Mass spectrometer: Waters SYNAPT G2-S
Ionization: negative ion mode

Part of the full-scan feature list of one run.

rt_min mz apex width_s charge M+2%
1.11 367.104 4.3e2 6 - -
1.13 441.087 2.9e3 6 1 -
1.13 671.077 1.8e3 8 - -
1.13 188.056 1.5e3 5 - -
1.13 665.061 1.5e3 9 1 21
1.13 687.042 1.4e3 11 1 -
1.13 398.045 1.3e3 4 - -
1.13 354.080 1.2e3 5 - -
1.13 316.959 9.8e2 5 - -
1.13 693.059 9.7e2 7 - -
1.15 369.097 4.1e3 6 - -
1.15 677.088 3.3e3 14 1 11
1.15 417.076 1.0e3 10 - -
1.15 134.047 1.0e3 5 - -
1.15 277.055 5.6e2 7 - -
1.15 304.103 5.6e2 11 - -
1.17 773.194 4.6e3 8 1 19
1.17 379.085 2.7e3 32 - -
1.17 795.176 2.0e3 9 1 -
1.17 305.067 2.0e3 12 2 -
1.17 817.157 1.5e3 9 1 -
1.17 124.008 1.1e3 22 - -
1.17 849.095 4.5e2 11 - -
1.17 387.010 4.4e2 6 - -
1.17 377.058 4.0e2 4 - -
1.19 305.069 2.0e3 12 2 -
1.19 355.075 1.7e3 6 - -
1.19 401.018 9.5e2 5 - -
1.19 386.095 7.6e2 11 - -
1.19 839.140 7.4e2 11 - -
1.19 343.993 7.1e2 25 - -
1.19 331.073 5.9e2 5 - -
1.19 182.046 5.6e2 5 - -
1.19 423.064 5.3e2 4 - -
1.19 301.021 4.5e2 8 - -
1.19 645.135 4.4e2 4 - -
1.19 811.147 4.2e2 4 - -
1.19 425.093 4.2e2 22 - -
1.19 522.176 4.0e2 7 - -
1.20 279.038 3.7e3 6 1 37
